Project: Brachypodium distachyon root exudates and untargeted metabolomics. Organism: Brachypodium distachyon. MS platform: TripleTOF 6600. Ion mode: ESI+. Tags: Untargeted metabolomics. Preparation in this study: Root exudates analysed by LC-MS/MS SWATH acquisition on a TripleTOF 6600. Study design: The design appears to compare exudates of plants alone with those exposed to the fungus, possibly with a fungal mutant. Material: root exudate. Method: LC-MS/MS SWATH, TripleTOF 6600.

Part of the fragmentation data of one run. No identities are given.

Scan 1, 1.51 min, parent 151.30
55.9340; 21 / 57.9342; 30 / 59.9299; 14 / 61.0101; 13 / 62.9890; 10 / 71.9289; 11 / 72.9367; 100 / 87.9059; 19 / 102.9287; 29 / 117.9146; 10

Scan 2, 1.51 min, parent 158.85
57.9342; 8 / 58.0645; 5 / 61.0103; 15 / 62.0178; 6 / 62.9893; 5 / 63.9976; 48 / 79.0208; 100 / 81.0171; 5 / 120.9238; 4 / 135.9472; 6

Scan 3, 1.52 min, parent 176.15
55.9339; 15 / 56.9422; 20 / 57.9341; 8 / 72.9365; 21 / 79.0207; 50 / 101.9210; 18 / 102.9286; 18 / 118.9223; 12 / 132.9380; 14 / 134.9541; 100

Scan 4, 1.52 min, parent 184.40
57.9341; 69 / 79.0210; 74 / 101.9959; 57 / 102.9133; 100 / 104.9074; 52 / 104.9292; 60 / 134.9518; 52 / 135.9470; 78 / 137.9422; 62 / 174.0043; 53

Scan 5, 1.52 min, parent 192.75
56.0498; 8 / 61.0107; 13 / 70.0644; 18 / 72.9370; 15 / 79.0217; 8 / 100.0750; 100 / 100.9133; 13 / 114.0900; 24 / 118.9225; 23 / 152.0358; 15

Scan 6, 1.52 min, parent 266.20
117.0201; 92 / 118.9237; 60 / 118.9439; 28 / 133.9463; 85 / 134.9539; 100 / 180.9825; 98 / 195.9451; 41 / 196.0620; 76 / 196.9756; 61 / 249.9797; 40

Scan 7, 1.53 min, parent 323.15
61.0097; 15 / 98.9829; 15 / 150.9483; 15 / 152.9452; 17 / 196.0619; 27 / 228.9264; 40 / 230.9252; 100 / 232.9205; 46 / 249.9788; 28 / 251.9806; 22

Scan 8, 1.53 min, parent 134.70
50.9722; 26 / 55.9336; 52 / 57.9342; 40 / 58.9876; 47 / 61.0096; 21 / 62.0186; 19 / 62.9895; 100 / 72.9371; 95 / 74.9766; 24 / 116.9082; 25

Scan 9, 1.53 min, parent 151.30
55.9337; 17 / 57.9340; 26 / 59.9293; 13 / 61.0098; 11 / 62.9894; 10 / 72.9367; 100 / 74.9350; 11 / 87.9055; 20 / 102.9279; 23 / 117.9140; 10

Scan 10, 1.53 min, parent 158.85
57.9337; 10 / 58.0648; 7 / 61.0103; 17 / 62.0175; 6 / 62.9887; 8 / 63.9972; 57 / 79.0204; 100 / 81.0151; 5 / 120.9238; 6 / 135.9450; 8

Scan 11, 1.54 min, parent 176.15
55.9335; 18 / 56.9413; 18 / 72.9364; 21 / 79.0206; 48 / 100.9127; 10 / 101.9211; 28 / 102.9285; 16 / 118.9245; 12 / 132.9371; 18 / 134.9545; 100

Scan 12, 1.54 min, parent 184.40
57.9342; 39 / 79.0202; 41 / 101.9966; 59 / 102.9173; 39 / 102.9682; 24 / 104.9274; 38 / 117.0196; 46 / 134.9540; 25 / 135.9440; 42 / 174.0040; 100

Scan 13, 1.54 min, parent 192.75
56.0492; 11 / 61.0101; 16 / 70.0640; 25 / 72.9363; 20 / 79.0199; 12 / 100.0746; 100 / 100.9127; 17 / 114.0891; 25 / 118.9229; 29 / 152.0352; 14

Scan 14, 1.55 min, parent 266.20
101.9975; 25 / 117.0206; 95 / 118.9454; 24 / 134.9538; 19 / 165.9578; 23 / 180.9819; 100 / 181.9524; 18 / 181.9825; 17 / 182.9787; 26 / 196.9747; 50

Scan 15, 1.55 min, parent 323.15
98.9821; 21 / 150.9477; 22 / 152.9449; 23 / 180.9814; 17 / 196.0613; 26 / 228.9257; 46 / 230.9246; 100 / 232.9209; 43 / 249.9788; 35 / 251.9783; 25

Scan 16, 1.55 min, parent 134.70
50.9723; 40 / 58.9878; 100 / 62.9897; 100 / 72.9368; 22 / 73.9737; 15 / 74.9774; 49 / 81.9897; 22 / 82.9903; 49 / 86.9596; 16 / 101.9958; 14

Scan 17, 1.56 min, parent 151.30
55.9341; 18 / 57.9343; 29 / 59.9297; 13 / 61.0106; 10 / 62.9898; 11 / 72.9369; 100 / 87.9054; 19 / 102.9289; 25 / 116.9074; 12 / 117.9162; 11

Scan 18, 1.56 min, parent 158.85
57.9332; 9 / 58.0648; 8 / 61.0105; 19 / 62.0170; 6 / 62.9898; 5 / 63.9974; 65 / 79.0206; 100 / 81.0166; 6 / 119.9147; 5 / 120.9228; 7

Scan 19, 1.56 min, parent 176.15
55.9335; 23 / 56.9414; 27 / 72.9363; 28 / 79.0197; 58 / 101.9199; 29 / 101.9974; 23 / 102.9283; 25 / 117.0189; 21 / 132.9380; 21 / 134.9538; 100

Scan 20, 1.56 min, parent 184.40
79.0199; 23 / 101.9967; 89 / 102.9139; 16 / 102.9678; 24 / 103.9947; 22 / 117.0197; 62 / 119.0151; 13 / 130.9522; 16 / 165.9552; 18 / 174.0052; 100

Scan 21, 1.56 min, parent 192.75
61.0103; 26 / 70.0642; 22 / 72.9364; 39 / 79.0197; 24 / 100.0748; 100 / 100.9135; 32 / 114.0904; 25 / 118.9221; 41 / 118.9458; 27 / 189.9816; 39

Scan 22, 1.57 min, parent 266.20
101.9976; 28 / 117.0208; 100 / 118.0220; 16 / 118.9459; 32 / 165.9586; 22 / 180.9817; 99 / 181.9541; 17 / 181.9812; 16 / 182.9789; 25 / 196.9722; 46

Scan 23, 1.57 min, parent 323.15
98.9836; 36 / 152.9433; 60 / 162.9715; 56 / 179.9610; 53 / 180.9809; 100 / 228.9265; 47 / 230.9255; 97 / 232.9214; 41 / 234.0082; 37 / 249.9799; 35

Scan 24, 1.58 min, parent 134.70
50.9723; 34 / 58.9880; 100 / 62.9898; 75 / 74.9772; 36 / 75.9802; 14 / 81.9900; 18 / 82.9911; 49 / 84.9587; 10 / 85.9620; 10 / 86.9587; 16

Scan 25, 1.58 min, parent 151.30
55.9338; 18 / 57.9343; 31 / 59.9291; 15 / 61.0099; 14 / 62.9894; 14 / 72.9370; 100 / 74.9341; 8 / 87.9048; 20 / 102.9289; 22 / 117.9145; 10

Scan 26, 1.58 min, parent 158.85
57.9345; 13 / 58.0647; 8 / 61.0099; 20 / 62.0183; 6 / 62.9896; 6 / 63.9972; 74 / 79.0206; 100 / 119.9166; 8 / 120.9249; 7 / 135.9472; 5

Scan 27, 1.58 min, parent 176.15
55.9343; 25 / 56.9416; 28 / 58.9875; 76 / 79.0201; 55 / 97.9943; 24 / 100.9902; 52 / 101.9197; 28 / 101.9959; 66 / 117.0200; 65 / 134.9535; 100

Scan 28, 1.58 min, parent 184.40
79.0196; 16 / 101.9971; 100 / 102.9684; 24 / 102.9954; 17 / 103.9944; 21 / 117.0203; 73 / 119.0158; 17 / 130.9504; 18 / 165.9572; 16 / 174.0055; 95

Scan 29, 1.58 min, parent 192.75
61.0101; 34 / 72.9361; 45 / 79.0203; 38 / 100.0745; 74 / 100.9130; 38 / 103.9233; 78 / 118.9246; 65 / 118.9455; 100 / 174.0043; 34 / 189.9820; 74

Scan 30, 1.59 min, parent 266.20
101.9974; 27 / 117.0208; 100 / 118.0218; 16 / 118.9462; 37 / 165.9582; 22 / 180.9821; 100 / 181.9529; 19 / 181.9799; 11 / 182.9784; 24 / 196.9707; 43

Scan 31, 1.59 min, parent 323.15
84.9586; 22 / 117.0205; 29 / 152.9430; 44 / 162.9713; 100 / 163.9832; 25 / 179.9621; 42 / 180.9817; 97 / 182.9749; 27 / 228.9249; 30 / 230.9251; 56

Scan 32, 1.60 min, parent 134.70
50.9724; 30 / 58.9881; 100 / 62.9900; 71 / 74.9775; 35 / 75.9799; 13 / 81.9900; 20 / 82.9912; 51 / 84.9591; 9 / 86.9590; 13 / 102.9696; 11

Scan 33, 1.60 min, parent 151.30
55.9341; 17 / 57.9342; 38 / 59.9292; 21 / 61.0107; 13 / 61.9273; 10 / 62.9890; 18 / 72.9361; 100 / 74.9341; 13 / 87.9052; 22 / 102.9284; 25

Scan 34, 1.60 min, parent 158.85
57.9343; 8 / 58.0655; 7 / 61.0104; 21 / 62.0182; 6 / 62.9899; 6 / 63.9974; 62 / 79.0210; 100 / 84.9587; 7 / 119.9154; 8 / 120.9246; 5

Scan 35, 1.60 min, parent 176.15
58.9873; 88 / 72.9358; 19 / 79.0209; 50 / 97.9941; 22 / 100.9906; 59 / 101.9971; 100 / 102.9282; 19 / 117.0210; 86 / 134.9529; 60 / 165.9577; 17

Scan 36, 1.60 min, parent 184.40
101.9973; 100 / 102.9688; 20 / 102.9972; 22 / 103.9949; 24 / 117.0205; 88 / 118.0210; 12 / 119.0180; 18 / 130.9522; 13 / 165.9586; 19 / 174.0049; 58

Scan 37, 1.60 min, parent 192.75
61.0107; 16 / 72.9360; 19 / 79.0200; 23 / 100.0742; 25 / 100.9131; 20 / 103.9225; 70 / 118.9245; 22 / 118.9454; 100 / 174.0070; 19 / 189.9816; 38

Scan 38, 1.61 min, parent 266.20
101.9974; 28 / 117.0213; 100 / 118.0222; 16 / 118.9470; 35 / 165.9585; 22 / 180.9830; 89 / 181.9538; 16 / 181.9781; 9 / 182.9785; 22 / 196.9706; 40

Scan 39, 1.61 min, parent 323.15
84.9591; 23 / 117.0199; 19 / 152.9438; 21 / 162.9720; 100 / 163.9836; 19 / 179.9619; 26 / 180.9818; 72 / 182.9710; 27 / 230.9263; 21 / 234.0088; 13

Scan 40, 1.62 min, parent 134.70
50.9722; 35 / 58.9882; 100 / 62.9899; 74 / 74.9774; 38 / 75.9797; 14 / 81.9897; 19 / 82.9910; 55 / 85.9624; 10 / 86.9593; 16 / 102.9687; 11

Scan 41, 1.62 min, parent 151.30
55.9339; 15 / 57.9335; 30 / 59.9293; 20 / 61.0097; 15 / 62.9893; 14 / 72.9364; 100 / 87.9057; 17 / 102.9288; 29 / 105.0024; 12 / 135.9255; 10

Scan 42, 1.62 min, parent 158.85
56.9645; 6 / 57.9339; 7 / 58.0651; 6 / 61.0105; 16 / 62.0173; 5 / 63.9972; 59 / 79.0206; 100 / 84.9586; 15 / 119.9176; 7 / 120.9222; 5

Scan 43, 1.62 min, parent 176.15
56.9418; 16 / 58.9877; 100 / 72.9368; 17 / 79.0204; 35 / 97.9927; 20 / 100.9893; 40 / 101.9966; 82 / 102.9283; 12 / 117.0203; 64 / 134.9535; 49

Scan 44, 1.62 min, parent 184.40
101.9970; 100 / 102.9695; 24 / 102.9980; 19 / 103.9949; 18 / 117.0201; 68 / 118.0211; 14 / 119.0162; 15 / 130.9504; 12 / 165.9570; 18 / 174.0051; 61

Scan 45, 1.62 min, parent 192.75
61.0094; 18 / 72.9364; 26 / 79.0201; 18 / 100.0739; 23 / 103.9226; 64 / 118.9256; 30 / 118.9442; 100 / 175.0060; 16 / 176.0022; 17 / 189.9817; 46

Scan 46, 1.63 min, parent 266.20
101.9975; 29 / 117.0210; 100 / 118.0219; 16 / 118.9467; 36 / 165.9582; 21 / 180.9822; 95 / 181.9538; 16 / 181.9795; 10 / 182.9785; 22 / 196.9693; 39

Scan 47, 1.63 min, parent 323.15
84.9592; 26 / 117.0203; 17 / 152.9425; 17 / 162.9720; 100 / 163.9836; 18 / 179.9608; 21 / 180.9813; 48 / 182.9649; 23 / 230.9254; 15 / 260.9728; 11

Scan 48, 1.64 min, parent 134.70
50.9724; 31 / 58.9880; 100 / 62.9899; 72 / 74.9770; 36 / 75.9798; 12 / 81.9898; 17 / 82.9913; 51 / 85.9608; 10 / 86.9597; 15 / 102.9693; 11

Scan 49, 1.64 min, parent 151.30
55.9343; 14 / 57.9340; 30 / 59.9297; 15 / 61.0098; 14 / 62.9895; 15 / 72.9365; 100 / 74.9332; 11 / 87.9060; 23 / 102.9282; 25 / 117.9143; 9

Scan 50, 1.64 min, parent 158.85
57.9344; 7 / 58.0646; 6 / 61.0100; 17 / 62.0180; 5 / 63.9973; 62 / 79.0205; 100 / 81.0159; 5 / 84.9586; 13 / 119.9169; 10 / 120.9239; 5

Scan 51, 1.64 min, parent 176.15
58.9879; 100 / 79.0207; 45 / 97.9936; 23 / 100.9900; 55 / 101.9199; 20 / 101.9966; 99 / 102.9285; 18 / 117.0206; 73 / 134.9547; 69 / 165.9587; 17

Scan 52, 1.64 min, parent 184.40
101.9976; 100 / 102.9697; 23 / 102.9977; 17 / 103.9940; 20 / 117.0203; 80 / 118.0222; 13 / 119.0168; 18 / 130.9503; 16 / 165.9592; 20 / 174.0051; 53

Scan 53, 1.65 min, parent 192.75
61.0101; 22 / 72.9365; 26 / 100.0747; 25 / 100.9130; 31 / 103.9232; 83 / 118.9247; 30 / 118.9454; 100 / 119.9178; 22 / 176.0039; 25 / 189.9821; 50

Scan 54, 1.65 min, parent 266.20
101.9975; 29 / 117.0210; 100 / 118.0219; 15 / 118.9468; 36 / 165.9584; 22 / 180.9827; 91 / 181.9532; 17 / 181.9790; 9 / 182.9788; 22 / 196.9700; 39

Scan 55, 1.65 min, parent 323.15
84.9591; 26 / 117.0203; 15 / 152.9442; 24 / 162.9724; 100 / 163.9828; 20 / 179.9618; 24 / 180.9813; 51 / 182.9677; 24 / 230.9252; 15 / 260.9719; 11

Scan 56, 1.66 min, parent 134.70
50.9724; 32 / 58.9883; 100 / 62.9898; 70 / 74.9768; 34 / 75.9797; 11 / 81.9898; 19 / 82.9914; 52 / 85.9613; 10 / 86.9603; 14 / 102.9696; 11

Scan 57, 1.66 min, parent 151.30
55.9333; 16 / 57.9343; 32 / 59.9291; 20 / 61.0100; 13 / 62.9894; 18 / 72.9363; 100 / 79.0202; 8 / 87.9063; 19 / 102.9276; 27 / 105.0018; 8

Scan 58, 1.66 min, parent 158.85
57.9339; 9 / 58.0645; 8 / 61.0101; 17 / 62.0168; 7 / 62.9894; 5 / 63.9974; 71 / 79.0207; 100 / 84.9590; 18 / 119.9164; 8 / 120.9240; 6

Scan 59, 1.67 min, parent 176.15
55.9337; 17 / 58.9877; 100 / 72.9359; 19 / 79.0213; 43 / 97.9938; 30 / 100.9908; 51 / 101.9974; 83 / 102.9288; 16 / 117.0200; 75 / 134.9542; 62

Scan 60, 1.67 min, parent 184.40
101.9977; 100 / 102.9690; 24 / 102.9967; 14 / 103.9944; 17 / 117.0205; 78 / 118.0209; 12 / 119.0170; 18 / 130.9510; 12 / 165.9581; 21 / 174.0052; 54

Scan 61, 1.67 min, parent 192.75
72.9360; 35 / 79.0198; 23 / 100.0747; 30 / 100.9124; 24 / 103.9223; 77 / 118.9246; 37 / 118.9450; 100 / 174.0067; 23 / 176.0036; 28 / 189.9802; 51

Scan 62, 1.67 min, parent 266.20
101.9973; 28 / 117.0212; 100 / 118.0223; 15 / 118.9467; 35 / 165.9585; 23 / 180.9831; 90 / 181.9540; 16 / 181.9798; 9 / 182.9787; 23 / 196.9702; 37

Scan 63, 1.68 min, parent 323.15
84.9591; 26 / 117.0209; 15 / 152.9432; 22 / 162.9722; 100 / 163.9833; 22 / 179.9621; 25 / 180.9816; 47 / 182.9635; 27 / 230.9275; 13 / 260.9730; 12

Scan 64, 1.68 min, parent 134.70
50.9723; 31 / 58.9882; 100 / 62.9899; 69 / 74.9774; 38 / 75.9800; 13 / 81.9898; 24 / 82.9912; 57 / 86.9593; 15 / 101.9970; 10 / 102.9700; 14

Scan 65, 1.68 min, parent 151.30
55.9340; 15 / 57.9346; 32 / 59.9297; 16 / 61.0100; 12 / 61.9276; 9 / 62.9892; 19 / 72.9367; 100 / 87.9051; 21 / 102.9277; 21 / 117.9146; 15

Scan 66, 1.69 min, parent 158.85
56.9654; 7 / 57.9341; 9 / 58.0645; 11 / 61.0098; 16 / 62.0171; 7 / 63.9972; 72 / 79.0207; 100 / 84.9584; 17 / 119.9163; 9 / 120.9230; 6

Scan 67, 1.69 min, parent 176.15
56.9418; 17 / 58.9879; 100 / 72.9362; 16 / 79.0203; 42 / 97.9939; 29 / 100.9890; 59 / 101.9211; 21 / 101.9971; 96 / 117.0208; 68 / 134.9547; 69

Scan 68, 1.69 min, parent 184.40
79.0209; 13 / 101.9974; 100 / 102.9695; 26 / 102.9978; 16 / 103.9942; 20 / 117.0200; 73 / 119.0171; 19 / 130.9523; 15 / 165.9564; 18 / 174.0044; 69

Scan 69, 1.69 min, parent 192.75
61.0107; 23 / 72.9367; 25 / 100.0745; 26 / 100.9129; 22 / 103.9233; 76 / 118.9250; 29 / 118.9457; 100 / 174.0069; 23 / 175.0048; 24 / 189.9818; 43

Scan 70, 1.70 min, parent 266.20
101.9976; 29 / 117.0211; 100 / 118.0224; 15 / 118.9468; 34 / 165.9586; 22 / 180.9828; 90 / 181.9536; 16 / 181.9803; 10 / 182.9788; 22 / 196.9709; 39

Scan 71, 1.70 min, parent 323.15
84.9589; 23 / 117.0203; 14 / 152.9435; 23 / 162.9718; 100 / 163.9825; 22 / 179.9617; 26 / 180.9813; 41 / 182.9630; 27 / 234.0072; 11 / 260.9747; 11

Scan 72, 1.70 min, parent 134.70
50.9723; 31 / 58.9883; 100 / 62.9900; 71 / 74.9774; 37 / 75.9800; 13 / 81.9899; 20 / 82.9911; 54 / 84.9584; 10 / 85.9616; 11 / 86.9600; 16

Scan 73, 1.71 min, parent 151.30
55.9332; 19 / 57.9341; 34 / 59.9295; 17 / 61.0101; 13 / 61.9277; 11 / 62.9894; 14 / 72.9365; 100 / 74.9346; 9 / 87.9056; 19 / 102.9279; 25

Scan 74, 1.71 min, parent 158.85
57.9341; 6 / 58.0642; 8 / 61.0104; 17 / 62.0177; 5 / 62.9889; 5 / 63.9975; 59 / 79.0207; 100 / 84.9588; 15 / 119.9170; 9 / 120.9257; 6

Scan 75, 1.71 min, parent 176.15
55.9341; 16 / 56.9407; 16 / 58.9877; 94 / 72.9360; 17 / 79.0204; 42 / 97.9943; 22 / 100.9896; 60 / 101.9970; 100 / 117.0201; 75 / 134.9544; 61

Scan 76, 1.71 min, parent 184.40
101.9976; 100 / 102.9684; 26 / 102.9966; 16 / 103.9938; 25 / 117.0208; 82 / 118.0210; 12 / 119.0183; 15 / 130.9499; 12 / 165.9590; 20 / 174.0049; 62

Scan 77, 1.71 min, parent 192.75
72.9364; 31 / 79.0200; 23 / 100.0737; 30 / 100.9128; 24 / 103.9220; 77 / 118.9232; 38 / 118.9460; 100 / 174.0041; 23 / 176.0039; 29 / 189.9832; 51

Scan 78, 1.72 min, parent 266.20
101.9975; 29 / 117.0212; 100 / 118.0223; 16 / 118.9465; 36 / 165.9585; 22 / 180.9826; 90 / 181.9543; 15 / 181.9795; 10 / 182.9783; 23 / 196.9697; 36

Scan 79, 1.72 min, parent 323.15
84.9591; 24 / 117.0200; 10 / 152.9433; 17 / 162.9718; 100 / 163.9820; 18 / 179.9616; 17 / 180.9813; 35 / 182.9615; 27 / 234.0060; 9 / 260.9728; 15

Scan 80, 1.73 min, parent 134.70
50.9723; 31 / 58.9879; 100 / 62.9899; 78 / 74.9768; 38 / 75.9801; 14 / 81.9899; 20 / 82.9911; 54 / 84.9587; 11 / 85.9615; 11 / 86.9592; 16

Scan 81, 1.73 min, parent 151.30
55.9337; 21 / 57.9341; 32 / 59.9288; 17 / 62.9897; 18 / 72.9367; 100 / 74.9354; 13 / 87.9054; 22 / 102.9270; 28 / 104.0059; 15 / 105.0021; 20

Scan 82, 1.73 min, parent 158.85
57.9333; 8 / 58.0640; 9 / 61.0098; 16 / 62.0176; 5 / 63.9970; 62 / 79.0204; 100 / 81.0166; 5 / 84.9588; 25 / 119.9164; 7 / 120.9249; 5

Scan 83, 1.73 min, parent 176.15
58.9876; 82 / 72.9359; 17 / 79.0202; 48 / 85.9658; 20 / 97.9943; 18 / 100.9971; 100 / 101.9217; 19 / 101.9965; 100 / 117.0201; 80 / 134.9532; 50

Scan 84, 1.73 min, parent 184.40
79.0203; 12 / 101.9976; 100 / 102.9687; 24 / 102.9978; 20 / 103.9948; 20 / 117.0208; 82 / 118.0213; 12 / 119.0193; 22 / 165.9579; 17 / 174.0055; 43

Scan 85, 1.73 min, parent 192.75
61.0104; 19 / 72.9365; 28 / 79.0211; 19 / 100.0743; 17 / 100.9127; 23 / 103.9228; 77 / 118.9266; 23 / 118.9447; 100 / 174.0083; 18 / 189.9817; 38

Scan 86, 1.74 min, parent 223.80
79.0209; 4 / 87.9822; 8 / 100.9896; 6 / 101.9961; 3 / 103.0061; 100 / 104.0066; 14 / 105.0026; 14 / 146.9951; 50 / 147.9957; 8 / 148.9918; 8

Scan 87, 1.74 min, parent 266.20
101.9977; 29 / 117.0213; 100 / 118.0224; 16 / 118.9465; 35 / 165.9586; 21 / 180.9825; 88 / 181.9531; 13 / 181.9806; 12 / 182.9787; 23 / 196.9695; 33

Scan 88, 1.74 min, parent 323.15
84.9593; 24 / 117.0202; 7 / 152.9430; 9 / 162.9725; 100 / 163.9825; 13 / 179.9615; 11 / 180.9819; 22 / 182.9614; 38 / 183.9622; 6 / 260.9733; 25

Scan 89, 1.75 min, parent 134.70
50.9724; 35 / 58.9879; 100 / 62.9899; 83 / 74.9776; 42 / 75.9800; 15 / 81.9896; 24 / 82.9911; 62 / 85.9612; 13 / 86.9583; 19 / 102.9690; 14

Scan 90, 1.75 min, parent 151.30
55.9341; 15 / 57.9338; 35 / 59.9295; 15 / 62.9885; 16 / 72.9367; 100 / 87.9041; 14 / 102.9283; 27 / 104.0069; 17 / 105.0025; 32 / 117.9148; 10

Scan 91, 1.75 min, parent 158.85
57.9338; 4 / 58.0641; 8 / 61.0098; 13 / 62.0176; 4 / 62.9892; 4 / 63.9973; 62 / 72.0803; 4 / 79.0204; 100 / 84.9582; 31 / 119.9163; 5

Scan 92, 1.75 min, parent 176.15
56.9414; 6 / 58.9874; 47 / 79.0210; 11 / 97.9941; 9 / 101.0014; 100 / 101.9204; 5 / 101.9970; 57 / 117.0208; 44 / 134.9539; 19 / 165.9588; 6

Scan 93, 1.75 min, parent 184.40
79.0209; 9 / 101.9976; 100 / 102.9689; 18 / 102.9986; 22 / 103.9936; 23 / 117.0201; 75 / 118.0217; 12 / 119.0160; 18 / 165.9575; 24 / 174.0031; 36

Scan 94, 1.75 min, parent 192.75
61.0101; 15 / 72.9362; 19 / 79.0190; 13 / 100.0751; 12 / 100.9133; 18 / 103.9224; 86 / 118.9249; 26 / 118.9461; 100 / 174.0011; 11 / 189.9803; 26

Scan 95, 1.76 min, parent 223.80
79.0210; 4 / 87.9824; 8 / 100.9898; 7 / 101.9955; 3 / 103.0057; 100 / 104.0064; 14 / 105.0024; 15 / 146.9948; 58 / 147.9962; 8 / 148.9918; 9

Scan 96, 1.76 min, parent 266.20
101.9975; 27 / 117.0209; 100 / 118.0218; 16 / 118.9465; 32 / 165.9584; 21 / 180.9818; 92 / 181.9554; 13 / 181.9812; 14 / 182.9782; 24 / 196.9689; 32

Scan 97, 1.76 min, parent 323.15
84.9593; 24 / 117.0206; 6 / 162.9718; 100 / 163.9792; 10 / 164.9685; 7 / 180.9818; 22 / 182.9606; 41 / 183.9615; 7 / 260.9737; 23 / 309.1992; 9

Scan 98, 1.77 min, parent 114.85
62.9899; 94 / 73.9744; 40 / 74.9818; 51 / 81.9904; 100 / 82.9920; 30 / 84.9589; 35 / 85.9656; 17 / 86.9740; 15 / 101.9976; 31 / 102.9695; 34

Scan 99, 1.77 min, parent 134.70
50.9724; 36 / 58.9878; 100 / 62.9899; 80 / 74.9779; 42 / 75.9799; 13 / 81.9898; 23 / 82.9912; 59 / 85.9612; 13 / 86.9579; 16 / 102.9686; 11

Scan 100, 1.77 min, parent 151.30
55.9332; 19 / 57.9342; 29 / 72.9369; 100 / 79.0195; 20 / 87.9054; 19 / 88.9823; 19 / 89.9767; 27 / 102.9282; 27 / 104.0063; 46 / 105.0011; 64

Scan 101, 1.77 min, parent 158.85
57.9335; 3 / 58.0646; 8 / 61.0104; 14 / 62.0173; 4 / 63.9972; 57 / 72.0800; 5 / 79.0206; 100 / 81.0170; 3 / 84.9585; 40 / 120.9267; 3

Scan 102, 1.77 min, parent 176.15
58.9874; 15 / 79.0212; 8 / 85.9657; 4 / 97.9927; 4 / 101.0018; 100 / 101.9200; 3 / 101.9975; 36 / 102.9280; 3 / 117.0208; 25 / 134.9538; 10

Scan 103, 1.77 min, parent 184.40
79.0190; 10 / 101.9970; 100 / 102.9686; 18 / 102.9997; 24 / 103.9947; 19 / 117.0202; 74 / 118.0220; 12 / 119.0166; 15 / 165.9576; 16 / 174.0042; 27

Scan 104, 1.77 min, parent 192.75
61.0101; 21 / 72.9364; 26 / 100.9112; 20 / 103.9226; 88 / 118.9246; 40 / 118.9461; 100 / 119.9176; 18 / 174.0036; 14 / 176.0011; 16 / 189.9820; 26

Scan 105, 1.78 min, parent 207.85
79.0207; 29 / 80.9984; 30 / 84.0808; 27 / 85.9672; 31 / 101.9959; 17 / 103.0052; 36 / 104.0047; 18 / 127.0044; 100 / 128.0017; 20 / 146.9995; 17

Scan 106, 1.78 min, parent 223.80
79.0209; 4 / 87.9821; 8 / 100.9894; 6 / 101.9957; 3 / 103.0059; 100 / 104.0066; 14 / 105.0025; 14 / 146.9953; 58 / 147.9954; 8 / 148.9919; 9

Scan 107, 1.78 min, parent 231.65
74.9287; 10 / 104.0062; 41 / 105.0026; 100 / 106.0030; 64 / 106.9973; 37 / 147.9971; 19 / 148.9912; 42 / 149.9933; 46 / 150.9859; 22 / 152.9416; 13

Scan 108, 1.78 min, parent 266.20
101.9978; 27 / 117.0210; 100 / 118.0223; 15 / 118.9468; 32 / 165.9585; 22 / 180.9820; 93 / 181.9533; 12 / 181.9826; 14 / 182.9782; 25 / 196.9699; 34

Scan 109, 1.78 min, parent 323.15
84.9594; 22 / 138.9703; 6 / 162.9725; 100 / 163.9800; 9 / 179.9621; 6 / 180.9807; 13 / 182.9611; 43 / 183.9614; 7 / 260.9740; 25 / 309.1996; 8

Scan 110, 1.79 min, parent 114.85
62.9899; 98 / 73.9743; 44 / 74.9816; 57 / 81.9900; 100 / 82.9924; 32 / 84.9587; 36 / 85.9649; 18 / 90.0059; 17 / 101.9976; 33 / 102.9692; 36

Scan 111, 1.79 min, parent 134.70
50.9723; 34 / 58.9878; 100 / 62.9899; 84 / 73.9741; 15 / 74.9773; 44 / 75.9799; 16 / 81.9898; 34 / 82.9907; 60 / 101.9967; 15 / 102.9690; 17

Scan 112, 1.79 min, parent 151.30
55.9334; 16 / 57.9338; 30 / 72.9370; 100 / 79.0203; 32 / 88.9835; 22 / 89.9770; 28 / 102.9281; 21 / 102.9874; 18 / 104.0075; 66 / 105.0022; 63

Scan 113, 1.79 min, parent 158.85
58.0651; 13 / 61.0108; 14 / 62.0176; 4 / 62.9892; 4 / 63.9970; 59 / 72.0800; 7 / 79.0203; 100 / 81.0151; 3 / 84.9586; 43 / 119.9171; 5

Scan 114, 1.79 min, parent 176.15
58.9873; 12 / 70.0649; 4 / 79.0201; 5 / 97.9926; 3 / 101.0024; 100 / 101.9978; 27 / 102.9964; 3 / 117.0208; 15 / 134.9552; 5 / 165.9576; 3

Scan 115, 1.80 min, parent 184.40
79.0201; 9 / 101.9970; 100 / 102.9688; 20 / 102.9989; 28 / 103.9931; 23 / 117.0201; 62 / 118.0212; 12 / 119.0178; 15 / 165.9571; 17 / 174.0030; 30

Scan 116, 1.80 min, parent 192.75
61.0100; 20 / 72.9355; 18 / 100.9123; 18 / 103.9219; 76 / 118.9249; 37 / 118.9453; 100 / 175.0063; 13 / 176.0031; 17 / 181.9496; 11 / 189.9840; 28

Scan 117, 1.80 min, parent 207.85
68.9610; 20 / 84.0817; 19 / 100.0784; 18 / 126.9226; 20 / 126.9392; 23 / 127.0064; 100 / 127.9964; 36 / 146.9726; 31 / 158.9679; 19 / 193.9421; 29

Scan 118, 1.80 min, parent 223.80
79.0213; 4 / 87.9822; 8 / 100.9896; 6 / 101.9955; 3 / 103.0059; 100 / 104.0066; 12 / 105.0024; 14 / 146.9951; 55 / 147.9955; 8 / 148.9918; 9
